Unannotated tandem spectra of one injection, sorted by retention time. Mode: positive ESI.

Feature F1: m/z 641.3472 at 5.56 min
{"ms2": [[453.2529, 100], [623.3469, 92], [227.1312, 87], [397.2174, 65], [415.2372, 64], [435.2452, 47], [189.1137, 43], [245.1373, 36], [281.1109, 36], [228.1403, 34], [540.3132, 34], [99.0824, 32], [454.2513, 32], [639.3270, 31], [624.3502, 30], [181.1236, 29], [143.1114, 27], [171.0900, 27], [319.1817, 27], [439.2137, 27], [586.4186, 27], [161.1045, 26], [203.1400, 26], [175.1145, 25], [273.1478, 25], [438.3002, 25], [629.0256, 25], [235.1061, 24]]}

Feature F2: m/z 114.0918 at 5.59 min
{"ms2": [[114.0911, 100], [114.1155, 20], [113.0606, 17]]}

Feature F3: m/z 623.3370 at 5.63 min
{"ms2": [[623.3345, 100], [316.1731, 23], [393.3072, 22], [366.1505, 21], [299.0977, 20], [383.1913, 20], [280.2281, 19], [303.1756, 19], [157.1194, 18], [217.1086, 18], [321.2500, 18], [437.2116, 18], [191.1775, 17], [250.1387, 17], [367.2183, 17], [416.2511, 17], [495.2495, 17], [219.0879, 17], [263.1577, 17], [251.1035, 16], [415.2244, 16], [591.3439, 16], [185.1270, 16], [351.1970, 16], [435.2349, 16], [585.3349, 16], [621.3307, 16], [118.0499, 15]]}

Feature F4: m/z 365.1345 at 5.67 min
{"ms2": [[365.1359, 100], [127.1199, 24], [363.1722, 20], [121.0662, 19], [172.9466, 19], [109.0627, 18], [285.1109, 18], [285.1815, 18], [175.1034, 18], [184.0590, 17], [207.1308, 17], [121.0969, 15], [363.2728, 15], [123.1237, 15], [89.0610, 14], [211.0691, 14], [349.2380, 14], [135.1186, 13], [157.0876, 13], [219.1684, 13], [325.1681, 13], [327.1642, 13], [215.1391, 12], [237.1780, 12], [363.2122, 12], [244.1009, 10], [335.7241, 8], [345.2894, 8]]}

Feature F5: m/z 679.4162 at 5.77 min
{"ms2": [[677.3732, 100], [679.4145, 62], [205.1173, 31], [515.3149, 31], [365.1236, 28], [676.4139, 26], [207.1301, 23], [187.1550, 22], [229.1206, 22], [375.1086, 22], [471.3067, 22], [396.1940, 21], [497.2976, 21], [383.2404, 21], [435.3388, 20], [359.2047, 19], [363.2130, 19], [391.2545, 19], [475.3534, 19], [519.3285, 19], [167.1044, 18], [184.0918, 18], [365.1854, 18], [387.2352, 18], [409.2622, 18], [489.3271, 18], [161.1246, 18], [205.1373, 18]]}

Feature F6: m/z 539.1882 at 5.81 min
{"ms2": [[539.1885, 100], [279.1704, 24], [526.4044, 18], [166.1017, 17], [170.0778, 17], [537.3489, 17], [261.0954, 17], [453.3566, 16], [117.0918, 16], [269.1924, 16], [143.1040, 15], [325.2366, 14], [536.7628, 14], [193.1246, 13], [235.0820, 13], [125.0961, 13], [233.1792, 13], [327.2906, 13], [525.3403, 13], [191.1068, 12], [229.1354, 12], [295.2542, 12], [227.1237, 11], [307.0871, 11], [353.8984, 11], [97.1000, 11], [175.1431, 11], [417.1718, 11]]}

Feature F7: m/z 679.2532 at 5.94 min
{"ms2": [[337.1053, 100], [365.1376, 84], [338.1087, 32], [677.4110, 17], [366.1320, 16], [337.1612, 15], [335.1922, 14], [281.1965, 14], [676.4336, 14], [677.4680, 13], [121.0997, 12], [239.1183, 12], [318.1833, 12], [310.0794, 11], [641.4037, 11], [217.0929, 11], [227.1209, 11], [379.1937, 11], [143.1083, 10], [193.1087, 10], [367.1418, 10], [661.4358, 10], [677.2781, 10], [123.0403, 9], [282.2076, 9], [283.2088, 9], [667.3586, 9], [227.0729, 9]]}

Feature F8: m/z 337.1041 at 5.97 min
{"ms2": [[337.1013, 100], [123.1123, 24], [114.0918, 11], [109.0645, 9], [319.1871, 9], [135.1113, 9], [309.8738, 9], [335.2089, 9], [301.1440, 8], [284.2836, 8], [204.0311, 8], [209.0511, 7], [265.1519, 7], [317.2581, 7], [318.3160, 7], [245.0655, 7], [314.0313, 7], [281.2229, 6], [239.2029, 6], [318.2592, 6], [321.2184, 6], [222.1082, 4]]}

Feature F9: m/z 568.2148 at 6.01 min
{"ms2": [[149.0596, 100], [341.1021, 100], [193.0854, 56], [125.1003, 15], [393.2094, 13], [319.2443, 13], [150.0664, 12], [183.0792, 12], [227.1345, 12], [379.2068, 12], [136.0807, 12], [209.1117, 12], [380.1963, 12], [550.2858, 12], [177.0878, 12], [342.1022, 12], [397.1484, 12], [211.1672, 11], [291.1682, 11], [507.3068, 11], [533.3480, 11], [319.1838, 11], [367.1847, 11], [385.1335, 11], [451.1447, 11], [531.3240, 11], [565.3256, 11], [228.1952, 10]]}

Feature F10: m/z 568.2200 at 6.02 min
{"ms2": [[149.0605, 100], [341.1012, 83], [193.0847, 56], [342.1133, 52], [227.1865, 30], [199.1824, 29], [201.1518, 28], [175.1562, 28], [485.3257, 28], [189.1078, 27], [550.3244, 27], [194.0877, 26], [153.0948, 25], [227.1811, 25], [496.3425, 25], [270.1308, 24], [297.2078, 24], [213.1081, 23], [536.3982, 23], [195.1056, 22], [237.1444, 22], [291.2130, 22], [359.2155, 22], [381.2230, 22], [205.1255, 22], [263.1976, 21], [314.1593, 21], [547.3152, 21]]}

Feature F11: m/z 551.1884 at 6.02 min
{"ms2": [[149.0614, 100], [549.3327, 25], [193.0838, 23], [341.1059, 23], [549.3195, 19], [549.3771, 19], [529.7266, 16], [539.8121, 15], [169.1001, 15], [251.1330, 15], [150.0643, 14], [225.1554, 14], [253.1758, 13], [379.2192, 13], [436.2918, 13], [548.7045, 13], [454.2261, 13], [548.3657, 13], [199.1487, 12], [220.1366, 12], [335.1808, 12], [497.2524, 12], [175.0771, 12], [361.1241, 12], [106.0371, 12], [249.1873, 12], [337.0886, 12], [139.0779, 11]]}

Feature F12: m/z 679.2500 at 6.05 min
{"ms2": [[365.1354, 100], [337.1062, 55], [338.1172, 16], [366.1429, 13], [419.7012, 11], [367.1319, 10], [281.1935, 10], [119.0913, 9], [149.0973, 9], [166.0862, 8], [247.1752, 8], [454.3319, 8], [357.3230, 8], [393.2455, 8], [459.3034, 8], [230.1401, 8], [237.1197, 8], [377.2321, 8], [247.0281, 8], [251.1027, 8], [336.2292, 8], [631.4435, 8], [162.9901, 7], [308.2605, 7], [320.9693, 7], [339.1151, 7], [347.2794, 7], [356.2246, 7]]}

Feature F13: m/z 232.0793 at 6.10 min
{"ms2": [[105.0333, 100], [197.0140, 34], [106.0248, 30], [157.1001, 28], [164.9973, 28], [106.0515, 26], [160.9871, 25], [216.0319, 23], [197.1163, 22], [179.0073, 22], [179.0361, 19], [215.0217, 18], [134.9752, 18], [162.9902, 18], [198.0093, 15], [219.0358, 15], [160.0619, 5]]}

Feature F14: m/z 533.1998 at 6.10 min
{"ms2": [[163.0766, 100], [362.1313, 55], [531.3762, 40], [149.0560, 36], [399.1304, 34], [280.2261, 31], [191.0930, 30], [504.1685, 30], [189.0914, 27], [371.1688, 27], [250.1052, 26], [184.0699, 25], [263.1782, 25], [365.0821, 25], [197.0800, 25], [353.1232, 25], [134.0928, 24], [495.3758, 24], [242.2935, 23], [248.1156, 23], [299.1025, 23], [133.1007, 21], [215.1392, 21], [293.0885, 21], [373.2114, 21], [399.1032, 21], [221.1068, 20], [362.6888, 20]]}

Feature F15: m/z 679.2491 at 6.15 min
{"ms2": [[365.1349, 100], [337.1026, 46], [366.1382, 19], [243.0948, 16], [319.1882, 16], [337.2028, 15], [133.0848, 15], [167.1120, 12], [645.4479, 11], [499.2753, 10], [405.2268, 10], [353.1720, 10], [125.0338, 9], [321.2159, 9], [506.2457, 9], [654.0471, 9], [277.1676, 9], [293.0375, 9], [606.4597, 9], [169.1021, 9], [191.0573, 8], [198.1411, 8], [131.0729, 8], [178.1260, 8], [254.1465, 8], [393.2696, 8], [479.3384, 8], [570.8060, 8]]}

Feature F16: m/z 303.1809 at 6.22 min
{"ms2": [[303.1824, 100], [237.0916, 50], [221.1064, 38], [171.0130, 37], [222.1087, 30], [238.0958, 27], [157.0875, 26], [121.0596, 26], [157.0027, 26], [121.0158, 25], [137.0164, 25], [266.2464, 23], [239.0975, 22], [171.1155, 21], [267.2254, 21], [236.9234, 20], [203.0925, 19], [155.0028, 18], [153.9978, 16], [173.0198, 16], [153.0060, 15], [241.1601, 15], [200.1164, 13], [285.1781, 9]]}

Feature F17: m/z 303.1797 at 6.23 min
{"ms2": [[303.1808, 100], [171.0143, 9], [155.0178, 9], [113.0989, 8], [285.1706, 8], [120.9991, 7], [117.0940, 7], [249.0861, 6], [289.2726, 6], [121.0204, 6], [138.0069, 6], [151.9464, 6], [152.9989, 6], [203.0858, 5], [173.0202, 5], [237.1017, 5], [238.1010, 5], [82.0391, 5], [151.1594, 5], [223.1313, 4], [221.0967, 4], [301.1349, 4], [223.1075, 3], [165.0384, 3], [285.1249, 2], [269.2383, 2]]}

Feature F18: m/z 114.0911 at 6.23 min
{"ms2": [[114.0914, 100]]}

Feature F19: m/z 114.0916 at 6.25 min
{"ms2": [[114.0896, 100], [97.0253, 23], [97.0665, 20], [96.0763, 17]]}

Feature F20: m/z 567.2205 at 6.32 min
{"ms2": [[567.2192, 100], [133.0867, 17], [445.1783, 16], [133.1051, 14], [134.0949, 14], [189.1157, 14], [489.3036, 14], [177.1065, 12], [228.0690, 12], [327.1711, 12], [346.2778, 12], [535.5399, 12], [559.8623, 12], [177.1701, 11], [533.4036, 11], [268.1897, 11], [313.2911, 11], [364.2183, 11], [381.2224, 11], [101.0703, 10], [257.1998, 10], [183.1090, 10], [189.0500, 10], [267.1536, 10], [323.2207, 10], [99.0444, 9], [177.0879, 9], [451.2212, 9]]}

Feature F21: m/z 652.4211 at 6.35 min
{"ms2": [[184.0731, 100], [652.4128, 53], [189.1236, 15], [377.0996, 15], [650.4519, 14], [619.3894, 13], [635.4213, 12], [209.1201, 12], [534.3320, 11], [134.0692, 11], [97.0682, 10], [129.0873, 10], [289.1595, 10], [365.2314, 10], [649.3512, 9], [650.3928, 9], [105.0731, 9], [153.0893, 9], [235.1391, 9], [495.3297, 9], [556.4078, 9], [637.4208, 9], [479.2798, 9], [542.2514, 9], [184.1449, 8], [413.2462, 8], [541.3336, 8], [649.4601, 8]]}

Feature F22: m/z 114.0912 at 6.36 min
{"ms2": [[114.0916, 100], [114.1107, 13], [114.5239, 8]]}

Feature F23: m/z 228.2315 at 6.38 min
{"ms2": [[228.2310, 100], [209.1519, 29], [149.0192, 27], [127.1039, 26], [123.0837, 21], [149.0605, 19], [191.1448, 19], [211.0965, 17], [128.0825, 15], [98.1071, 13], [105.0364, 13], [175.1505, 12], [207.0662, 10]]}

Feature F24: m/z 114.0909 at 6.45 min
{"ms2": [[114.0931, 100], [97.0650, 22]]}

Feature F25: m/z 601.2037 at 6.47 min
{"ms2": [[601.2030, 100], [381.0935, 27], [233.0768, 13], [134.0602, 9], [301.0923, 8], [267.1631, 7], [275.1678, 7], [383.0920, 7], [173.0804, 6], [209.1059, 6], [259.1707, 6], [135.0905, 6], [215.1073, 6], [243.0926, 6], [439.3910, 6], [501.7198, 6], [599.2993, 6], [309.1242, 6], [89.0571, 6], [131.0862, 6], [134.0878, 6], [183.1061, 6], [417.3374, 6], [392.6645, 6], [167.0625, 5], [229.1588, 5], [234.0757, 5], [439.3034, 5]]}

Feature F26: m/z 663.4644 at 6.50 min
{"ms2": [[184.0723, 100], [663.4640, 85], [185.0757, 20], [109.0997, 19], [365.1264, 17], [227.1281, 17], [629.3365, 16], [660.3735, 16], [165.1272, 15], [251.1289, 15], [660.8459, 14], [167.1112, 13], [472.3553, 13], [473.3167, 13], [425.2462, 12], [365.2349, 12], [87.0964, 12], [241.1594, 12], [498.3436, 11], [604.0564, 11], [181.1011, 11], [196.0880, 11], [203.1785, 11], [228.1136, 11], [364.2555, 11], [487.2870, 11], [275.1443, 10], [187.1431, 10]]}

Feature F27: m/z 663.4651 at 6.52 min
{"ms2": [[663.4657, 100], [184.0697, 25], [661.4130, 11], [661.3521, 11], [457.3452, 10], [648.4593, 10], [225.1726, 9], [646.4653, 9], [575.3207, 9], [623.4055, 9], [272.1794, 9], [149.0984, 9], [349.2816, 9], [415.3053, 9], [206.0757, 8], [263.1579, 8], [417.2516, 8], [191.1308, 8], [275.1940, 8], [282.2590, 8], [358.2222, 8], [271.2021, 7], [298.1035, 7], [337.1879, 7], [207.1692, 7], [280.1817, 7], [366.1394, 7], [205.1163, 7]]}

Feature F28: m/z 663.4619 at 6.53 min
{"ms2": [[663.4632, 100], [184.0724, 8], [301.2303, 8], [89.0589, 8], [185.0758, 8], [483.3081, 7], [628.4429, 7], [620.4557, 7], [321.2433, 7], [384.2256, 7], [661.3939, 6], [281.1026, 6], [359.1577, 6], [437.3365, 6], [249.1196, 6], [273.2187, 6], [543.2583, 6], [661.3575, 6], [176.1136, 6], [230.0458, 6], [267.2410, 6], [439.2906, 6], [645.4405, 6], [649.3929, 6], [193.1626, 5], [355.2096, 5], [387.2764, 5], [398.2322, 5]]}

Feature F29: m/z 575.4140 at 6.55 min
{"ms2": [[575.4094, 100], [573.3924, 15], [117.9614, 12], [399.2622, 11], [375.1762, 11], [123.1477, 10], [130.0121, 10], [139.0728, 10], [349.1999, 9], [550.9909, 9], [85.1008, 9], [233.0732, 9], [483.2775, 9], [365.1304, 9], [388.2490, 9], [134.0877, 8], [235.1636, 8], [333.2028, 8], [163.0699, 8], [226.1209, 8], [262.1155, 8], [382.2412, 8], [426.2738, 8], [176.0767, 8], [183.1383, 8], [371.1830, 8], [89.0589, 8], [97.0643, 8]]}

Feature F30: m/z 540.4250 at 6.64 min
{"ms2": [[540.4249, 100], [340.3212, 67], [283.2658, 33], [123.1169, 27], [341.3232, 20], [175.1383, 19], [176.1403, 17], [489.3606, 17], [177.1185, 16], [95.0852, 15], [163.0687, 15], [229.2072, 15], [215.1359, 14], [165.1300, 13], [229.1650, 13], [240.1866, 13], [279.2363, 12], [232.1926, 12], [235.2371, 12], [233.0857, 12], [383.2819, 12], [522.3854, 12], [173.1506, 11], [194.1273, 11], [299.2569, 11], [239.1261, 11], [533.7483, 11], [538.8629, 11]]}

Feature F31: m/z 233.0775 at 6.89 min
{"ms2": [[233.0782, 100], [231.1174, 23], [174.8614, 5]]}

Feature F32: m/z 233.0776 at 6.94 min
{"ms2": [[233.0781, 100], [127.1092, 34], [191.1349, 24], [141.9821, 22], [207.2136, 22], [163.0060, 21], [208.9631, 12]]}

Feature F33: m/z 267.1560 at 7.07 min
{"ms2": [[267.1575, 100], [251.0476, 31], [185.1955, 27], [249.2164, 24], [136.0600, 23], [205.1197, 19], [209.2215, 16], [183.1334, 11]]}

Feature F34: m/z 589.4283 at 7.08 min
{"ms2": [[589.4269, 100], [579.3156, 27], [107.0773, 26], [569.3932, 25], [195.0832, 24], [231.1624, 22], [587.3832, 22], [155.1095, 20], [337.1047, 19], [219.1389, 18], [411.3307, 18], [217.1916, 17], [242.1229, 17], [203.1053, 16], [401.3271, 16], [227.0148, 16], [307.1880, 16], [197.1777, 15], [108.0563, 14], [215.1683, 14], [313.2632, 14], [371.2223, 13], [415.2578, 13], [221.1541, 13], [515.3685, 13], [264.2420, 12], [568.4147, 12], [239.1510, 11]]}

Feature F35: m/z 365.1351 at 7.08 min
{"ms2": [[365.1351, 100], [248.0935, 34], [85.1029, 25], [249.1297, 25], [287.0612, 23], [109.1042, 22], [246.0744, 22], [357.1875, 19], [363.2539, 19], [207.0781, 18], [347.3165, 17], [227.0448, 16], [363.1666, 15], [350.3181, 12], [351.2170, 11]]}

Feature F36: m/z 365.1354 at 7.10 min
{"ms2": [[365.1401, 100], [325.1987, 22], [115.0754, 19], [209.1824, 17], [245.0709, 17], [199.1525, 16], [240.2470, 16], [349.2959, 16], [275.0676, 14], [305.1409, 13], [292.2043, 13], [363.1080, 13], [363.2902, 10]]}

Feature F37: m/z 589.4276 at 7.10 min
{"ms2": [[589.4288, 100], [587.3964, 33], [83.0600, 27], [521.5020, 27], [95.0761, 26], [245.2268, 25], [123.0427, 24], [226.8812, 24], [477.2545, 24], [414.7694, 23], [337.9556, 22], [327.2273, 21], [337.1004, 21], [350.1711, 21], [167.1102, 20], [227.1512, 20], [401.3096, 20], [429.3750, 20], [193.1864, 19], [281.1651, 19], [537.4163, 19], [569.4013, 19], [173.0995, 19], [493.2841, 19], [113.0951, 18], [391.2206, 18], [563.2829, 18], [293.2060, 17]]}

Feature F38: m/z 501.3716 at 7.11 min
{"ms2": [[89.0609, 100], [177.1110, 82], [499.3819, 78], [493.3392, 65], [133.0865, 64], [333.1914, 62], [137.0592, 58], [352.2499, 54], [493.8548, 49], [139.0740, 47], [491.3575, 47], [329.2971, 46], [421.7052, 46], [188.1105, 42], [84.0904, 40], [261.1288, 40], [309.2281, 40], [392.7567, 40], [395.2170, 40], [427.3033, 40], [293.2128, 39], [415.2927, 39], [153.1301, 37], [217.1049, 37], [287.2721, 37], [292.2043, 37], [319.2004, 37], [422.2534, 37]]}

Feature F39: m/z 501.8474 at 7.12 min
{"ms2": [[499.3830, 100], [133.0871, 73], [333.1851, 68], [493.3612, 62], [177.1123, 58], [457.3319, 51], [265.1636, 47], [199.1271, 46], [254.1450, 42], [375.2756, 42], [392.7502, 41], [395.2270, 40], [89.0633, 38], [197.1117, 38], [231.1272, 38], [352.2571, 38], [417.3526, 38], [493.8477, 38], [91.0629, 37], [299.1728, 37], [500.3281, 37], [188.1043, 36], [209.1592, 35], [287.0526, 35], [422.2449, 35], [481.2957, 35], [330.2819, 33], [500.2257, 33]]}

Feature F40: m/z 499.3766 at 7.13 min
{"ms2": [[481.3787, 100], [353.2146, 93], [497.3434, 89], [499.3718, 89], [497.3587, 84], [157.1358, 77], [177.1038, 73], [395.2326, 73], [89.0633, 68], [285.1830, 68], [330.2204, 68], [461.3611, 68], [479.4002, 68], [490.8584, 68], [90.0830, 66], [221.1407, 66], [285.2570, 64], [497.2927, 64], [481.2608, 61], [493.3478, 61], [137.0591, 59], [261.1126, 59], [305.1929, 59], [210.0501, 57], [217.1047, 55], [399.2892, 55], [479.3578, 55], [133.0875, 52]]}

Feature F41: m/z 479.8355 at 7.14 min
{"ms2": [[177.1152, 100], [283.1789, 80], [263.1424, 68], [373.7126, 66], [281.0130, 64], [469.3446, 64], [127.0390, 62], [471.8243, 61], [117.0894, 59], [89.0604, 57], [195.1387, 57], [266.1715, 57], [362.2409, 55], [206.1419, 54], [299.2055, 54], [155.1789, 52], [183.1360, 52], [130.0760, 50], [279.1666, 50], [378.2073, 50], [445.2931, 50], [99.1197, 48], [97.1038, 46], [223.0950, 46], [313.1714, 46], [349.1968, 46], [460.3964, 46], [472.3304, 46]]}

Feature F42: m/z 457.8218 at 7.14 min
{"ms2": [[449.3019, 100], [89.0589, 71], [455.3510, 66], [177.1109, 58], [454.1746, 56], [109.0626, 54], [449.8155, 54], [183.1064, 52], [340.2165, 51], [210.1182, 48], [295.2126, 48], [127.1453, 44], [197.2103, 44], [167.1632, 43], [178.1151, 43], [318.1922, 42], [450.3104, 42], [209.9998, 40], [456.2736, 38], [90.0636, 37], [123.1170, 37], [351.1944, 37], [409.1442, 37], [457.8279, 37], [117.0980, 35], [221.1434, 35], [231.1107, 35], [301.2068, 35]]}

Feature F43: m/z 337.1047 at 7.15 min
{"ms2": [[337.1018, 100], [127.0772, 21], [205.1624, 21], [178.1682, 18], [159.1007, 10], [217.0242, 9], [295.2092, 9], [157.0900, 8]]}

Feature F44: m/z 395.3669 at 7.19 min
{"ms2": [[395.3610, 100], [250.3035, 59], [133.1006, 51], [354.1903, 30], [253.0711, 29], [133.0844, 27], [134.0868, 27], [164.1107, 27], [173.1312, 27], [195.0443, 27], [145.0989, 25], [313.1413, 25], [126.0489, 24], [367.3303, 24], [131.0864, 23], [132.9720, 23], [147.1212, 23], [187.1385, 22], [199.0260, 22], [241.1880, 22], [319.0775, 22], [89.0591, 22], [108.0935, 22], [221.1274, 22], [379.3315, 22], [167.0294, 21], [248.2503, 21], [277.1474, 21]]}

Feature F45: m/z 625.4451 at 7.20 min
{"ms2": [[545.4019, 100], [625.4448, 69], [437.3426, 53], [419.3286, 30], [253.1929, 24], [420.3377, 24], [200.1587, 21], [623.4153, 21], [123.1193, 18], [243.1714, 18], [283.1505, 17], [101.0603, 16], [145.1048, 16], [393.3166, 16], [395.3413, 16], [546.4050, 16], [313.2878, 15], [201.1263, 15], [439.3473, 15], [135.0769, 14], [137.1322, 14], [229.1562, 14], [523.4108, 14], [265.2003, 14], [284.1835, 14], [402.3331, 14], [462.2873, 14], [471.3618, 14]]}

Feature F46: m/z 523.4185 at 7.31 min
{"ms2": [[523.4203, 100], [133.0848, 34], [177.1142, 31], [89.0580, 23], [197.2195, 21], [211.1386, 20], [329.2964, 18], [239.1469, 17], [327.1985, 17], [221.1380, 16], [285.2790, 16], [245.1412, 14], [198.2315, 13], [178.1152, 13], [87.0428, 12], [131.0682, 12], [134.0927, 12], [330.3091, 12], [521.3423, 12], [113.1347, 12], [120.0625, 12], [121.0991, 12], [269.2411, 12], [392.3496, 12], [165.1686, 11], [294.2453, 11], [480.4024, 11], [143.1158, 11]]}

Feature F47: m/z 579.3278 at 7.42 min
{"ms2": [[262.9956, 100], [579.3266, 61], [235.0017, 55], [449.1922, 40], [505.2572, 37], [349.1731, 33], [263.9985, 27], [237.0518, 24], [393.1300, 23], [216.9846, 21], [207.0024, 20], [244.9840, 19], [523.2657, 19], [180.9898, 18], [524.2740, 18], [133.0827, 17], [561.6473, 16], [392.3430, 13], [279.1610, 13], [263.1556, 12], [137.0472, 12], [394.1319, 12], [502.3873, 12], [101.0487, 12], [188.9978, 12], [563.3996, 12], [265.0302, 11], [281.0208, 11]]}

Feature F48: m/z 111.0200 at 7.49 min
{"ms2": [[99.5110, 100], [108.5165, 83], [98.9615, 44], [74.9379, 28], [92.9461, 26], [109.5189, 25], [100.4968, 23], [97.5127, 21]]}

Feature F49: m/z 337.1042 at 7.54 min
{"ms2": [[337.1032, 100], [213.1865, 16], [321.2691, 12], [111.1481, 11], [97.1038, 10], [127.1513, 10], [175.1508, 10], [205.1939, 10], [251.2338, 8], [303.2773, 7], [139.1013, 6], [303.3086, 6], [125.0915, 6], [201.1207, 6], [294.0677, 5], [95.0892, 5], [256.1440, 5], [265.2530, 4]]}

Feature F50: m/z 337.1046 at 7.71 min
{"ms2": [[337.1050, 100], [209.1869, 19], [322.3085, 18], [195.0692, 16], [319.1877, 16], [319.2945, 14], [335.2096, 13], [221.0888, 11], [207.0293, 11], [318.1674, 11], [335.1476, 11], [318.3095, 10], [227.1888, 8]]}

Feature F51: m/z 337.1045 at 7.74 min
{"ms2": [[337.1051, 100], [107.0711, 16], [301.1724, 15], [318.3310, 14], [123.1126, 12], [191.1810, 12], [158.1001, 11], [163.1300, 11], [335.0347, 11], [110.1133, 11], [151.0930, 11], [239.2404, 10], [226.1844, 9], [335.1842, 8], [286.0902, 3]]}

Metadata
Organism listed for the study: Homo sapiens
Acquired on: maXis
This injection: material: shirt swab; time: Week 11; method: reverse phase C18, positive ESI, Maxis Impact II
Data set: Lululemon clothes study
